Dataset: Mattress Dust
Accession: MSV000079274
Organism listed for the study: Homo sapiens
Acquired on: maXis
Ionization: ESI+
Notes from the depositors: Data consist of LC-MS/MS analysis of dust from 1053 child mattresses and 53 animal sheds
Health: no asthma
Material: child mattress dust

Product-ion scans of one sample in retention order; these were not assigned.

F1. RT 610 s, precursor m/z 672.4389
strong (>30%): 672.435
weak (<5%): 133.085 144.076 166.088 177.111 188.103 221.138 311.292 333.188 377.214

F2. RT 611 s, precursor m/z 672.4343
strong (>30%): 672.435
weak (<5%): 133.086 144.077 166.089 177.111 221.138 311.295 333.186 377.212 419.224

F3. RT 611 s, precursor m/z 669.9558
strong (>30%): 133.086 144.076 166.088 177.111 188.102 221.137 333.185 377.213 421.240
medium (5-30%): 589.428

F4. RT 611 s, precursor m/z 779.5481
strong (>30%): 779.548
weak (<5%): 133.088 184.072 694.446

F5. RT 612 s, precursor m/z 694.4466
strong (>30%): 691.496 692.499
medium (5-30%): 694.446
weak (<5%): 311.292 650.415 691.361 692.370

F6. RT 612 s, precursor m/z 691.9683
strong (>30%): 133.086 144.075 177.111 650.427 650.916 689.115

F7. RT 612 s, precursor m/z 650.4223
strong (>30%): 650.422
medium (5-30%): 647.470 648.473
weak (<5%): 133.086 144.076 166.089 177.112 333.188 377.213 421.243

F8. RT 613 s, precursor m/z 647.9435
strong (>30%): 133.086 144.076 166.089 177.111 188.103 221.136 333.187 377.215
medium (5-30%): 375.200 421.241

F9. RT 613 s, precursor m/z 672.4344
strong (>30%): 672.433
medium (5-30%): 133.086 283.261
weak (<5%): 117.092 144.077 177.112 284.266 311.294 377.215 589.425

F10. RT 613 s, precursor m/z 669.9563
strong (>30%): 133.085 177.112 283.262
medium (5-30%): 144.077 166.089 188.104 221.136 311.293 377.215 628.407

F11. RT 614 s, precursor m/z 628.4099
strong (>30%): 628.410
weak (<5%): 133.086 144.076 166.090 177.112 188.101 221.138 333.190 377.216 421.241

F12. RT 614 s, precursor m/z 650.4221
strong (>30%): 647.471 648.475 650.422
weak (<5%): 133.086 144.076 177.112

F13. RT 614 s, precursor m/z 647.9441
strong (>30%): 133.086 177.112

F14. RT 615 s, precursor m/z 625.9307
strong (>30%): 133.086 144.076 166.089 177.111 283.261 333.188 377.215
medium (5-30%): 188.102 221.139 421.237

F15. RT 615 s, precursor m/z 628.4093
strong (>30%): 628.409
weak (<5%): 133.086 144.077 166.089 177.111 188.101 221.137 283.263 333.189 377.214

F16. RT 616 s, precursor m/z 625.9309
strong (>30%): 133.086 144.077 166.089 177.112 283.262 333.187 377.216
medium (5-30%): 188.102 284.265 613.339

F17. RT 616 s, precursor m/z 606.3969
strong (>30%): 603.445 604.448 606.396
weak (<5%): 133.086 144.076 166.090 177.111 333.187 377.216 421.239

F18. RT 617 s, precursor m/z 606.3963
strong (>30%): 603.445 604.448 606.396
weak (<5%): 133.086 144.077 177.112 188.102 333.186 377.213

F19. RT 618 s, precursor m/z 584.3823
strong (>30%): 584.382
weak (<5%): 133.086 144.076 166.089 177.112 188.102 221.136 283.262 333.187 377.213

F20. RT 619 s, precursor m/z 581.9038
strong (>30%): 133.086 144.076 166.089 177.111 283.263 333.188 377.213 421.240
medium (5-30%): 221.137 419.226

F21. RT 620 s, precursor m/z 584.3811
strong (>30%): 584.381
weak (<5%): 133.086 144.076 166.091 177.111 188.103 282.280 333.189 377.211 378.214

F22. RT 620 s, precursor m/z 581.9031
strong (>30%): 133.085 144.076 166.091 177.111 333.189
medium (5-30%): 282.282 283.265 325.326 326.301 377.215

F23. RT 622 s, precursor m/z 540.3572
strong (>30%): 540.356
weak (<5%): 133.086 144.077 166.088 177.111 188.101 333.188 377.213 497.275 498.281

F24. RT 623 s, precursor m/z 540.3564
strong (>30%): 540.356
weak (<5%): 133.086 144.077 166.090 177.112 188.103 333.188 377.213 497.276 525.290

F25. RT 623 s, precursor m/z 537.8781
strong (>30%): 133.086 144.077 166.090 177.111 221.137 333.186 377.213 497.276 525.291 535.268

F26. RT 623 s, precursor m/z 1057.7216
strong (>30%): 1057.721
weak (<5%): 133.087 177.112 221.135 1054.775

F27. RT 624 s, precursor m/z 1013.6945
strong (>30%): 1013.696
weak (<5%): 133.086 177.110 1009.744 1010.746 1011.757

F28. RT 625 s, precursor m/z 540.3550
strong (>30%): 540.355
medium (5-30%): 133.087
weak (<5%): 144.076 177.114 221.138 377.212 497.279 498.281

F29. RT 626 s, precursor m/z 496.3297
strong (>30%): 496.330
weak (<5%): 102.068 133.086 144.075 177.110 221.139 333.190 377.212 421.241 481.257

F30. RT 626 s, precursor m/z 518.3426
strong (>30%): 515.392 516.395 518.342
medium (5-30%): 133.085
weak (<5%): 144.076 177.113 289.162 333.191 377.211 421.243

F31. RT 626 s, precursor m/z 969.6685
strong (>30%): 969.670
weak (<5%): 133.085 965.714 966.728

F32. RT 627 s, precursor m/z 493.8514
strong (>30%): 133.085 144.076 166.090 177.112 333.186 377.212 481.263
medium (5-30%): 188.102 221.138 421.239

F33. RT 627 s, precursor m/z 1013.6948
strong (>30%): 1013.695

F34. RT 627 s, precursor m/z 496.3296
strong (>30%): 496.330
medium (5-30%): 133.087
weak (<5%): 144.075 166.088 177.111 331.175 333.186 377.218 437.235 481.264

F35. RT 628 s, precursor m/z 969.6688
strong (>30%): 969.669
weak (<5%): 133.087 177.113 965.712 966.721 967.714

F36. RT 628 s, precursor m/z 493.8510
strong (>30%): 133.086 144.077 177.111 221.133 481.262
medium (5-30%): 289.166 333.189 377.217 421.243 437.244

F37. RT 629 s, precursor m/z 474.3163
strong (>30%): 471.365 472.369 474.317
weak (<5%): 133.086 177.112 251.047 307.108 333.186 363.170 471.308

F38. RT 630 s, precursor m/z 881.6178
strong (>30%): 881.618

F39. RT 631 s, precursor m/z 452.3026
strong (>30%): 452.303
medium (5-30%): 452.517

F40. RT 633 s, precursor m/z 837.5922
strong (>30%): 837.592
weak (<5%): 133.087

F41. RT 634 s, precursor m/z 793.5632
strong (>30%): 793.565
weak (<5%): 184.071 791.544

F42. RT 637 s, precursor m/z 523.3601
strong (>30%): 523.359
medium (5-30%): 521.345

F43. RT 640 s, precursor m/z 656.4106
strong (>30%): 656.410
medium (5-30%): 133.086 144.077 166.088 177.112 221.137 283.260 333.185 377.214 639.504

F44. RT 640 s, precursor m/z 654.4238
strong (>30%): 133.086 144.076 166.088 177.111 188.102 221.140 639.504
medium (5-30%): 210.115 415.259 421.240

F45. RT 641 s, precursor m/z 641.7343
strong (>30%): 641.735
medium (5-30%): 133.086 144.076 166.089 177.113 188.101 377.213 419.221 638.601
weak (<5%): 178.119

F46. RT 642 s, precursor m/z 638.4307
strong (>30%): 133.086 144.077 166.088 177.111 188.101 333.187 377.211 579.531 635.518
medium (5-30%): 115.076

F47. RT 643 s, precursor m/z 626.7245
strong (>30%): 626.724
medium (5-30%): 133.086 144.078 166.089 177.112 210.112 377.213
weak (<5%): 227.129 232.130 333.189

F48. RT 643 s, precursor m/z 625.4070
strong (>30%): 133.086 144.077 166.089 177.111 188.101 210.113 333.186 377.214 421.239
medium (5-30%): 221.136

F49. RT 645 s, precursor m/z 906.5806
strong (>30%): 906.580
medium (5-30%): 133.086 144.076 166.089 177.111 188.103
weak (<5%): 117.090 221.136 377.221 904.094

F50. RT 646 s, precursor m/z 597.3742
strong (>30%): 597.374
medium (5-30%): 133.087 144.075 166.087 177.112 210.113 333.185 377.214
weak (<5%): 188.101 421.243

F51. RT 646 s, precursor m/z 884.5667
strong (>30%): 884.565
medium (5-30%): 133.085 144.075 210.114
weak (<5%): 166.089 177.112 188.101 232.125 421.236 882.617

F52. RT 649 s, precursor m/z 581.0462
strong (>30%): 133.085 144.077 166.091 177.110 333.188 377.216 419.229 421.241
medium (5-30%): 188.102 221.135

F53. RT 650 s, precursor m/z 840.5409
strong (>30%): 840.543
medium (5-30%): 133.085 144.076 177.112
weak (<5%): 166.087 188.102 254.139 333.184 377.215 838.579

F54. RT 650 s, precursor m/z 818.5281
strong (>30%): 818.528
medium (5-30%): 133.086 177.111
weak (<5%): 144.076 166.090 188.102 210.115 232.129 421.237 816.554

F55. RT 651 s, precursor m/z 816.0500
strong (>30%): 133.086 144.076 166.088 177.112 188.103 221.136 816.049
medium (5-30%): 210.116 377.213 421.241

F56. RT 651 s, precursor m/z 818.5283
strong (>30%): 818.529
medium (5-30%): 144.075
weak (<5%): 133.085 166.088 177.112 188.101 377.213 421.240 816.042 816.545

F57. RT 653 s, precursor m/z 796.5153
strong (>30%): 796.516
weak (<5%): 133.086 144.077 166.089 177.113 210.116 333.188 377.213 421.240 794.539

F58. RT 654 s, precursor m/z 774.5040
strong (>30%): 774.503
weak (<5%): 133.086 144.077 166.089 177.111 188.102 221.139 333.187 377.214 421.236

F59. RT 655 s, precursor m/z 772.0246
strong (>30%): 133.086 144.077 166.089 177.111 188.101 210.115 377.215 421.241 772.021
medium (5-30%): 221.137

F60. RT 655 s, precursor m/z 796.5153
strong (>30%): 796.515
medium (5-30%): 144.076 166.090
weak (<5%): 133.085 177.110 188.103 232.125 421.240 752.982 794.018

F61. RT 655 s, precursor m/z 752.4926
strong (>30%): 752.490
medium (5-30%): 144.076
weak (<5%): 133.086 166.090 177.112 188.102 210.113 333.188 377.214 750.522

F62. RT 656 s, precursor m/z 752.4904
strong (>30%): 752.491
weak (<5%): 133.086 144.076 166.089 177.112 188.102 210.115 377.213 421.241 750.015

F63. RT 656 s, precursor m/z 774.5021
strong (>30%): 774.503
medium (5-30%): 177.110
weak (<5%): 133.086 144.077 166.088 188.102 210.117 333.187 377.214 421.241

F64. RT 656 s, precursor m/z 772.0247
strong (>30%): 133.086 144.076 166.091 177.111 210.116 221.137 377.215
medium (5-30%): 188.101 333.188 730.473

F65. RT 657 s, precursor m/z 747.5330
strong (>30%): 133.085 144.077 166.089 177.112 188.104 377.213
medium (5-30%): 210.113 221.137 333.188 747.524

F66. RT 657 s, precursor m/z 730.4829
strong (>30%): 730.477
weak (<5%): 133.086 144.076 166.089 177.111 188.103 221.138 333.187 377.213 728.495

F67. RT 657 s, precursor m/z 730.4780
strong (>30%): 730.478
weak (<5%): 133.086 144.076 166.090 177.112 188.102 333.189 377.217 421.239 728.497

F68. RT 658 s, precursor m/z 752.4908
strong (>30%): 752.490
weak (<5%): 133.087 144.076 166.089 177.112 188.103 232.128 333.191 377.214 750.521

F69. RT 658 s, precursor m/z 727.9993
strong (>30%): 133.087 144.077 166.090 177.111 188.103 221.137 333.187 377.214 421.240
medium (5-30%): 232.129

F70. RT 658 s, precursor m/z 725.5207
strong (>30%): 133.086 144.076 166.089 177.111 188.101 221.138 333.188 377.214 421.239
medium (5-30%): 210.115

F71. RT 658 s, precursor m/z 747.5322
strong (>30%): 747.523
medium (5-30%): 133.086 144.077 155.098 166.090 177.112 188.101 210.114 221.137 421.240

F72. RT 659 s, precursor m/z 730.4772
strong (>30%): 730.477
weak (<5%): 133.086 144.077 166.089 177.111 188.102 333.190 377.213 421.239 728.498

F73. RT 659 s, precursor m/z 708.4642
strong (>30%): 708.464
weak (<5%): 133.085 144.077 166.089 177.112 188.102 210.114 221.140 377.215 421.241

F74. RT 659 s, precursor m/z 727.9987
strong (>30%): 133.086 144.076 166.089 177.111 188.102
medium (5-30%): 221.139 232.128 333.188 377.213 421.243

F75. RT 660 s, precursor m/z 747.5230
strong (>30%): 747.522
medium (5-30%): 708.460
weak (<5%): 133.086 144.080 177.113 377.212 708.967 709.466 709.971 745.503

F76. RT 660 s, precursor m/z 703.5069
strong (>30%): 133.086 144.076 166.089 177.112 188.101 703.497
medium (5-30%): 221.137 333.188 377.214 421.238

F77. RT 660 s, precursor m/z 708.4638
strong (>30%): 708.464
weak (<5%): 133.086 144.077 166.089 177.111 188.102 333.187 377.213 421.239 705.503

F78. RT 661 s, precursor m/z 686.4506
strong (>30%): 686.450
weak (<5%): 133.086 144.076 166.089 177.111 188.103 221.138 333.187 377.214 421.240

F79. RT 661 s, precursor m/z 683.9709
strong (>30%): 133.086 144.076 166.089 177.112 188.102 221.138 377.214
medium (5-30%): 333.187 421.240 680.439

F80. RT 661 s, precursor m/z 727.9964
strong (>30%): 133.084 144.076 177.112 377.218 686.447 686.950 687.452
medium (5-30%): 166.089 188.102 221.133

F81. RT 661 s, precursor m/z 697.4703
strong (>30%): 311.294
medium (5-30%): 133.084 144.076 177.112 221.137 312.295 664.437 694.434 694.939 695.438

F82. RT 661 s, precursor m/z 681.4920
strong (>30%): 133.085 144.076 166.089 177.111
medium (5-30%): 188.102 221.137 311.293 333.187 377.213 421.239

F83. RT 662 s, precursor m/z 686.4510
strong (>30%): 686.451
weak (<5%): 133.086 144.076 166.089 177.111 188.101 333.187 377.213 421.239

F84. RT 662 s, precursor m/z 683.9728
strong (>30%): 133.086 144.076 166.089 177.111 188.102 221.138 377.212 421.239
medium (5-30%): 210.116 333.186

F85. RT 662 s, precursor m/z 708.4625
strong (>30%): 708.463
weak (<5%): 133.086 144.076 166.089 177.111 188.102 333.186 664.437 664.938 705.501

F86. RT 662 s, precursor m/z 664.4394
strong (>30%): 664.437
weak (<5%): 133.085 144.075 166.089 177.111 188.103 221.136 377.216 421.238 661.477

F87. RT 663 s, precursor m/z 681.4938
strong (>30%): 133.086 144.076 166.089 177.111 188.102 221.137 377.214
medium (5-30%): 210.116 333.186 419.223

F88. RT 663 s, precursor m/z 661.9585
strong (>30%): 133.086 144.076 177.112 659.469
medium (5-30%): 166.089 188.102 221.137 333.187 377.213 421.238

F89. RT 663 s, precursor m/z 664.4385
strong (>30%): 664.439
weak (<5%): 133.086 144.076 166.089 177.111 188.102 221.137 333.187 377.214 421.241

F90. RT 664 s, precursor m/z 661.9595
strong (>30%): 133.086 144.076 166.089 177.112 188.101 377.215 659.469
medium (5-30%): 210.116 221.138 421.240

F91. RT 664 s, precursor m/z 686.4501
strong (>30%): 686.451
weak (<5%): 133.086 144.076 166.089 177.113 188.101 210.117 333.187 377.213 421.240

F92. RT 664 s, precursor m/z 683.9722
strong (>30%): 133.085 144.077 166.090 177.111 188.100
medium (5-30%): 210.113 333.188 377.215 421.242 642.926

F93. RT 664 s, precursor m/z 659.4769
strong (>30%): 133.086 144.077 166.089 177.112 659.469
medium (5-30%): 188.103 221.138 333.189 377.214 421.241

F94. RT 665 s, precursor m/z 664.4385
strong (>30%): 664.439
weak (<5%): 133.087 144.076 166.090 177.112 188.102 333.188 377.215 378.219 421.242

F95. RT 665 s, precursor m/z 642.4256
strong (>30%): 642.426
weak (<5%): 133.086 144.076 166.090 177.111 188.102 221.138 333.188 377.214 421.242

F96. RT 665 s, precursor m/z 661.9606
strong (>30%): 133.085 144.077 166.089 177.112 188.103 221.139 333.189 377.215 659.467
medium (5-30%): 421.242

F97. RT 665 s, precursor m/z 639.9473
strong (>30%): 133.086 144.076 166.089 177.112 377.214
medium (5-30%): 188.103 221.136 333.189 421.240 613.342

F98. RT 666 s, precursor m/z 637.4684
strong (>30%): 133.086 144.076 166.090 177.113 188.103 221.139 377.213
medium (5-30%): 333.189 375.199 421.240

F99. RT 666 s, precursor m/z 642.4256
strong (>30%): 642.426
weak (<5%): 133.086 144.077 166.088 177.112 188.101 221.138 333.189 377.215 421.241

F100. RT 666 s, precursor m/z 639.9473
strong (>30%): 133.086 144.076 166.090 177.112 188.103 333.189 377.215 421.239
medium (5-30%): 221.139 463.253

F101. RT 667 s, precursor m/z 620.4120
strong (>30%): 620.412
weak (<5%): 133.086 144.077 166.090 177.112 188.102 221.138 333.188 377.216 421.241

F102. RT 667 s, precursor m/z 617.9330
strong (>30%): 133.086 144.076 166.090 177.112 377.213 421.240 615.445
medium (5-30%): 188.101 333.186 613.341

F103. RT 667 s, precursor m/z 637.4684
strong (>30%): 133.086 144.076 166.089 177.111
medium (5-30%): 188.103 221.139 289.160 333.186 377.215 635.522

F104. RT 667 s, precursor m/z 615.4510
strong (>30%): 133.086 144.076 166.089 177.112 188.101 333.188 377.215 421.242 615.444
medium (5-30%): 221.137

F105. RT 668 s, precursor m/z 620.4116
strong (>30%): 620.412
weak (<5%): 133.086 144.076 166.089 177.111 221.137 333.187 377.214 419.224 421.239

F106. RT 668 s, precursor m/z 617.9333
strong (>30%): 133.086 144.076 166.089 177.112 221.137 377.213 613.340
medium (5-30%): 188.102 333.187 615.440

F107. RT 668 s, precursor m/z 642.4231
strong (>30%): 642.423
weak (<5%): 133.085 144.075 166.089 177.112 188.103 377.212 421.237 613.330 639.609

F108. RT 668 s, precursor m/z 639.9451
strong (>30%): 133.086 144.077 166.090 177.112 210.117 377.213
medium (5-30%): 188.101 283.265 289.160 421.236

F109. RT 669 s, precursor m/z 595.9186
strong (>30%): 133.085 144.076 166.089 177.112 188.102 221.136 333.187 377.214 421.238
medium (5-30%): 569.313

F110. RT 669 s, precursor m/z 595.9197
strong (>30%): 133.086 144.077 166.089 177.111 377.214
medium (5-30%): 188.103 221.137 333.188 421.240 569.317

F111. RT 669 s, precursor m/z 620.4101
strong (>30%): 620.411
weak (<5%): 133.085 144.076 166.089 177.111 221.138 289.163 333.187 377.213 613.344

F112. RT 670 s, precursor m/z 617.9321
strong (>30%): 133.086 144.075 166.089 177.111 188.103 221.136 333.188 421.238 613.338
medium (5-30%): 377.213

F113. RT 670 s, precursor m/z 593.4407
strong (>30%): 133.086 144.076 166.089 177.112 221.138 377.215
medium (5-30%): 188.102 333.187 421.241 569.311

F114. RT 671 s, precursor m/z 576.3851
strong (>30%): 576.385
weak (<5%): 133.086 144.077 166.089 177.112 221.138 333.189 377.212 525.285 569.312

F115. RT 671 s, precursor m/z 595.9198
strong (>30%): 133.086 144.077 166.089 177.112 188.103 221.138 333.186 377.213 421.238 569.313

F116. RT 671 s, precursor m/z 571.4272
strong (>30%): 133.086 144.076 166.090 177.112 188.102 377.215 421.237
medium (5-30%): 221.137 333.187 569.311

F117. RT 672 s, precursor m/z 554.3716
strong (>30%): 554.371
weak (<5%): 133.085 144.076 166.089 177.111 188.102 221.137 377.211 421.237 525.287

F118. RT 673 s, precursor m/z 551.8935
strong (>30%): 133.086 144.076 166.089 177.112 188.102 333.188 377.214 525.287
medium (5-30%): 221.138 421.242
